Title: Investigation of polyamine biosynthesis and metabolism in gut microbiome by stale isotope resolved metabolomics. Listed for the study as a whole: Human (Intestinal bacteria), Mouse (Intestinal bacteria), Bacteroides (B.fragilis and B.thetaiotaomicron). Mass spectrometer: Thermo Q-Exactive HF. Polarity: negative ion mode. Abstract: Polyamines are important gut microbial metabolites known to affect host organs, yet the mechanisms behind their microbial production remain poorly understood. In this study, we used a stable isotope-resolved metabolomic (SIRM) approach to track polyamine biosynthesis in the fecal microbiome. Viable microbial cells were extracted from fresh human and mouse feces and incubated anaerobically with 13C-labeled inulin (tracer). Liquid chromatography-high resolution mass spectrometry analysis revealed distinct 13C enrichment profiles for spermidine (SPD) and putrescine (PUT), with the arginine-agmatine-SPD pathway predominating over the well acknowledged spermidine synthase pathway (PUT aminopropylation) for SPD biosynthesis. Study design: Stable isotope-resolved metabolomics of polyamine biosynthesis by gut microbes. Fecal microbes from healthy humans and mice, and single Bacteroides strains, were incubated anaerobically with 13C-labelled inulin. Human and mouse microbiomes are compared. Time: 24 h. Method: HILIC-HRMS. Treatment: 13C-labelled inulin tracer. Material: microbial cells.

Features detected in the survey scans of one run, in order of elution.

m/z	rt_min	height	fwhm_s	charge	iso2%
101.0584	7.38	2.0e6	3	-	-
134.8921	7.38	1.2e6	2	-	-
62.9952	7.38	7.9e5	3	-	-
93.0322	7.38	5.6e5	3	-	-
167.0183	7.38	1.0e6	7	-	-
59.0118	7.38	6.5e5	2	-	-
112.9832	7.38	5.7e5	36	-	-
176.0449	7.39	8.8e6	3	-	-
167.9944	7.39	1.3e6	3	-	-
165.0383	7.39	1.2e6	7	-	-
135.0378	7.39	8.9e5	5	-	-
286.1859	7.39	5.0e5	20	1	12
134.8921	7.40	1.3e6	3	-	-
167.9944	7.43	1.0e6	2	-	-
68.9936	7.44	1.1e6	3	-	-
176.0449	7.45	6.7e6	3	-	-
112.9831	7.45	5.4e5	4	-	-
128.0328	7.46	6.9e5	5	-	-
171.1364	7.46	8.0e5	9	-	-
128.0329	7.47	6.1e5	2	-	-
135.0378	7.48	1.1e6	2	-	-
121.0270	7.48	6.7e5	6	-	-
128.0328	7.49	1.1e6	6	-	-
96.9674	7.49	7.9e6	2	-	-
176.0449	7.50	9.2e6	3	-	-
98.9645	7.50	4.1e6	3	-	-
245.0406	7.50	7.1e5	13	-	-
65.0124	7.50	2.4e6	8	-	-
202.9678	7.50	2.1e6	33	-	-
101.0584	7.50	1.9e6	3	-	-
68.9936	7.50	1.5e6	4	-	-
115.0740	7.50	1.3e6	5	-	-
134.8923	7.50	1.3e6	2	-	-
59.0118	7.50	6.6e5	10	1	-
87.0428	7.50	6.1e5	10	-	-
96.9674	7.53	8.1e6	2	-	-
176.0449	7.55	8.1e6	10	-	-
98.9645	7.55	4.1e6	8	1	-
174.0382	7.55	3.1e6	10	-	-
101.0584	7.55	1.7e6	3	-	-
135.0378	7.55	9.4e5	5	-	-
62.9952	7.55	8.6e5	2	-	-
204.9648	7.55	6.9e5	32	-	-
134.8925	7.57	8.5e5	3	-	-
68.9936	7.57	1.6e6	2	-	-
115.0740	7.57	1.3e6	3	-	-
91.0197	7.58	3.1e6	17	1	-
101.0584	7.58	1.9e6	3	-	-
59.0118	7.58	7.9e5	3	-	-
112.9832	7.58	7.7e5	13	-	-
93.0322	7.58	5.6e5	7	-	-
59.0118	7.61	5.6e5	1	-	-
134.8921	7.62	1.4e6	4	-	-
135.0378	7.62	1.1e6	11	-	-
132.0278	7.62	1.0e6	15	-	-
147.0274	7.62	7.3e5	35	-	-
143.1052	7.62	6.9e5	34	-	-
136.8891	7.62	5.3e5	36	-	-
62.9952	7.62	8.6e5	6	-	-
134.8924	7.63	9.9e5	2	-	-
61.9862	7.66	3.2e6	9	-	-
98.9645	7.66	2.5e6	2	-	-
68.9936	7.66	1.8e6	4	-	-
87.0428	7.66	7.0e5	10	1	-
115.0740	7.67	1.5e6	2	-	-
96.9674	7.73	1.6e6	3	-	-
68.9936	7.73	1.5e6	3	-	-
62.9952	7.73	8.5e5	5	-	-
93.0322	7.73	5.3e5	2	-	-
61.9863	7.73	2.7e6	4	-	-
94.9783	7.76	6.1e5	4	-	-
147.0274	7.77	4.7e5	3	-	-
115.0740	7.79	1.2e6	2	-	-
61.9946	7.79	8.5e5	1	-	-
61.9863	7.81	3.2e6	2	-	-
165.0383	7.82	1.8e6	89	-	-
132.0278	7.82	1.4e6	3	-	-
135.0378	7.82	1.4e6	6	1	-
128.0329	7.82	9.0e5	3	1	-
166.0518	7.82	8.2e5	34	-	-
143.1053	7.82	8.0e5	4	1	-
173.0906	7.82	4.9e5	18	-	-
65.0124	7.83	4.1e6	20	-	-
101.0584	7.83	3.2e6	22	-	-
68.9936	7.83	2.5e6	2	-	-
115.0740	7.83	2.3e6	2	-	-
117.0169	7.83	1.4e6	4	1	10
171.1364	7.83	1.2e6	173	-	-
59.0118	7.83	1.1e6	15	-	-
94.9783	7.83	1.0e6	3	-	-
121.0271	7.83	9.7e5	31	1	-
147.0274	7.83	9.6e5	12	-	-
87.0428	7.83	9.5e5	16	-	-
93.0322	7.83	8.7e5	9	1	-
165.0168	7.83	7.4e5	17	1	-
112.9832	7.83	7.2e5	23	-	-
96.9674	7.83	7.2e5	5	-	-
100.9833	7.83	6.5e5	5	-	-
85.0020	7.83	5.4e5	23	-	-
75.0065	7.83	5.0e5	31	-	-
61.0037	7.86	6.5e5	2	-	-
61.9862	7.87	2.6e6	4	-	-
59.0119	7.88	6.1e5	3	-	-
91.0197	7.91	4.7e6	16	1	-
68.9935	7.91	2.1e6	2	-	-
115.0740	7.91	1.9e6	6	-	-
135.0378	7.91	1.3e6	4	-	-
94.9782	7.91	1.0e6	3	-	-
59.0118	7.91	8.8e5	12	-	-
93.0322	7.91	8.7e5	2	1	-
68.9936	7.94	1.4e6	6	-	-
94.9782	7.94	5.4e5	3	-	-
93.0322	7.94	5.2e5	3	-	-
65.0124	7.95	2.5e6	2	-	-
143.1052	7.96	7.5e5	10	-	-
176.0449	7.97	3.3e6	25	-	-
128.0328	7.97	6.9e5	7	-	-
245.1117	7.97	6.7e5	20	1	-
93.0322	7.98	5.9e5	2	-	-
94.9783	7.98	5.7e5	2	-	-
135.0378	7.98	1.2e6	4	-	-
61.9863	8.00	2.5e6	1	-	-
61.9944	8.01	9.8e5	2	-	-
61.9863	8.01	2.7e6	2	-	-
65.0124	8.01	2.4e6	3	-	-
118.0485	8.01	1.1e6	6	-	-
147.0274	8.01	6.6e5	2	-	-
132.0277	8.04	1.2e6	33	-	-
147.0274	8.04	1.0e6	2	-	-
255.9752	8.04	5.4e5	16	-	-
61.9862	8.05	4.0e6	7	-	-
65.0124	8.05	2.6e6	3	-	-
121.0270	8.05	7.5e5	3	-	-
181.0692	8.06	1.5e6	11	-	-
135.0378	8.06	1.2e6	2	-	-
143.1052	8.06	7.4e5	5	1	-
91.0197	8.07	4.2e6	10	-	-
68.9936	8.07	1.9e6	3	-	-
115.0740	8.07	1.9e6	6	-	-
94.9783	8.07	8.2e5	5	-	-
93.0322	8.07	7.8e5	9	1	-
115.0740	8.11	1.4e6	3	-	-
135.0378	8.11	8.5e5	4	-	-
121.0270	8.11	5.9e5	3	-	-
94.9782	8.11	5.1e5	5	-	-
65.0124	8.11	2.4e6	3	-	-
68.9936	8.11	1.5e6	3	1	-
61.9862	8.15	2.4e6	2	-	-
135.0378	8.15	9.6e5	5	-	-
115.0740	8.17	1.4e6	3	-	-
143.1052	8.17	6.4e5	12	-	-
93.0322	8.17	6.1e5	2	-	-
330.0580	8.18	7.3e5	21	1	-
91.0198	8.19	2.3e6	3	1	5
61.9862	8.20	4.4e6	5	-	-
65.0124	8.20	2.8e6	5	-	-
68.9936	8.20	2.0e6	5	-	-
115.0740	8.20	1.8e6	2	-	-
117.0169	8.20	1.2e6	27	-	-
94.9782	8.20	9.8e5	4	-	-
87.0428	8.20	8.9e5	19	-	-
75.0065	8.20	5.3e5	18	-	-
65.0124	8.23	2.7e6	14	-	-
321.0464	8.24	1.4e6	23	1	-
244.1641	8.24	5.5e5	14	-	-
118.0485	8.25	5.1e6	9	1	-
61.9862	8.25	3.9e6	3	-	-
101.0584	8.25	2.6e6	6	-	-
68.9936	8.25	1.8e6	7	-	-
115.0740	8.25	1.6e6	9	-	-
59.0118	8.25	8.8e5	6	-	-
135.0378	8.25	8.7e5	3	1	-
121.0270	8.25	7.2e5	11	-	-
93.0322	8.25	7.1e5	8	-	-
61.9945	8.26	1.1e6	2	-	-
154.0597	8.28	8.0e5	6	-	-
61.9863	8.28	2.5e6	1	1	-
101.0585	8.28	1.5e6	2	-	-
135.0378	8.29	8.1e5	2	-	-
154.0596	8.32	1.4e6	2	-	-
128.0328	8.34	5.0e5	3	-	-
135.0378	8.34	7.7e5	11	-	-
59.0118	8.34	6.3e5	3	-	-
61.9862	8.35	2.7e6	3	-	-
121.0270	8.35	6.4e5	3	-	-
62.9952	8.37	8.9e5	2	-	-
61.9862	8.39	3.2e6	1	-	-
68.9936	8.39	1.5e6	5	-	-
87.0428	8.39	7.0e5	9	-	-
118.0485	8.44	2.3e6	2	-	-
115.0740	8.44	1.3e6	7	-	-
147.0274	8.44	8.8e5	13	-	-
62.9952	8.44	8.3e5	4	-	-
93.0322	8.44	6.7e5	5	-	-
121.0270	8.44	5.9e5	6	-	-
154.0596	8.44	3.5e6	6	-	-
88.0381	8.45	5.0e5	3	-	-
61.9863	8.46	2.7e6	2	-	-
65.0124	8.46	2.5e6	4	-	-
121.0270	8.47	6.1e5	3	-	-
